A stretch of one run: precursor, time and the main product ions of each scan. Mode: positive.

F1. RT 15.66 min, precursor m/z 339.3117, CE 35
210.230, 267;
211.235, 316;
280.282, 291;
281.282, 1000

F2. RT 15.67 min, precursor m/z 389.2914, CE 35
330.264, 1000

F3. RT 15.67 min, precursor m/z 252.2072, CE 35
86.084, 272;
98.064, 51;
138.088, 208;
154.071, 1000;
167.137, 223;
234.271, 87

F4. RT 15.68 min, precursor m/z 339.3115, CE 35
210.219, 489;
211.189, 57;
280.280, 1000;
281.285, 142

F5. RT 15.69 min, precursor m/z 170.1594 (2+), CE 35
58.044, 230;
59.074, 304;
60.075, 198;
140.770, 112;
210.270, 43;
238.248, 237;
252.329, 1000;
253.252, 131;
266.274, 68;
280.278, 336;
281.228, 90

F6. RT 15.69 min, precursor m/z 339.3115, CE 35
210.222, 261;
211.249, 324;
281.279, 1000

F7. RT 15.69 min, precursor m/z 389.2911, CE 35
330.283, 1000

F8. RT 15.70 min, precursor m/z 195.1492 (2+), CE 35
58.048, 94;
59.099, 104;
107.027, 723;
108.074, 55;
126.138, 279;
138.097, 290;
224.191, 561;
225.251, 79;
288.239, 1000;
289.187, 165;
318.209, 55

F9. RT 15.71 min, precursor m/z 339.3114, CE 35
210.190, 360;
211.225, 41;
252.298, 55;
280.240, 1000;
281.212, 155

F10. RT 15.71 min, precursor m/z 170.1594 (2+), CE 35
58.037, 295;
59.147, 411;
60.124, 168;
140.796, 120;
210.183, 54;
238.272, 660;
239.358, 112;
252.252, 1000;
253.369, 137;
266.281, 78;
280.297, 315;
281.202, 65

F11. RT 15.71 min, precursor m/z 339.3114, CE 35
210.206, 211;
211.213, 222;
280.314, 323;
281.264, 1000

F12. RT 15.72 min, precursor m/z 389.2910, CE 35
330.279, 1000

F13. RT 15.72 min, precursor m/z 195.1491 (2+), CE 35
58.082, 111;
59.060, 94;
107.082, 721;
108.148, 40;
126.185, 236;
138.055, 323;
224.230, 599;
225.254, 93;
288.263, 1000;
289.348, 148;
318.373, 62

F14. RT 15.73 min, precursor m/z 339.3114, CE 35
210.225, 232;
280.278, 1000;
281.283, 142

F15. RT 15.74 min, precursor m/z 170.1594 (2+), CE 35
58.053, 265;
59.049, 346;
60.109, 121;
140.599, 43;
238.226, 1000;
239.268, 151;
252.251, 545;
253.315, 69;
266.316, 61;
280.316, 183;
281.309, 41;
282.335, 54

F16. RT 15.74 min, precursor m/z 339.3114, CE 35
210.263, 113;
211.243, 136;
281.274, 1000

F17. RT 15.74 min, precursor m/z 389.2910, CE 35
330.286, 1000

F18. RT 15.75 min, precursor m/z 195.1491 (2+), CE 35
58.053, 111;
59.072, 89;
107.059, 714;
108.104, 48;
126.134, 260;
138.091, 588;
139.112, 47;
224.249, 559;
225.249, 78;
288.215, 1000;
289.323, 163;
318.291, 57

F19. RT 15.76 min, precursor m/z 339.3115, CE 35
210.222, 173;
280.267, 1000;
281.258, 158

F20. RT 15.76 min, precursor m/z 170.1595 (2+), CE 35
58.089, 233;
59.018, 282;
60.103, 87;
238.200, 1000;
239.266, 144;
252.255, 343;
253.229, 64;
280.331, 152

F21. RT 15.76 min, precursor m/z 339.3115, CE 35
210.256, 91;
280.304, 288;
281.284, 1000

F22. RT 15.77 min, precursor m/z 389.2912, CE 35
330.265, 1000

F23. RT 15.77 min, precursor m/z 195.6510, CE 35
107.061, 640;
138.063, 1000;
139.165, 79

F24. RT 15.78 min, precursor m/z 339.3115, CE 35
210.162, 122;
280.275, 1000;
281.295, 152

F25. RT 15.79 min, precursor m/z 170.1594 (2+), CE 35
58.088, 236;
59.040, 242;
60.086, 40;
238.270, 1000;
239.336, 122;
252.231, 248;
280.327, 88

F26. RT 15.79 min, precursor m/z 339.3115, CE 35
210.164, 63;
280.309, 261;
281.260, 1000

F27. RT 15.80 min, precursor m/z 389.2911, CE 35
330.269, 1000

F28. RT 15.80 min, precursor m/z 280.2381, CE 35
84.082, 383;
97.039, 42;
165.210, 160;
182.162, 1000;
209.267, 41;
210.197, 59;
262.288, 128;
263.274, 143

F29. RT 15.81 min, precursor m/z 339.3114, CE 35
210.232, 77;
280.278, 1000;
281.275, 163

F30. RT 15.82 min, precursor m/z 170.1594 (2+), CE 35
58.087, 188;
59.055, 224;
238.258, 1000;
239.297, 115;
252.256, 114;
280.290, 59

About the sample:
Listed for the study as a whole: Physcomitrium patens, blank sample
Mass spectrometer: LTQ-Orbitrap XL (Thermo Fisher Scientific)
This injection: treatment: 34S treatment; organism: Physcomitrium patens; strain: Gransden; tissue: gametophore
Data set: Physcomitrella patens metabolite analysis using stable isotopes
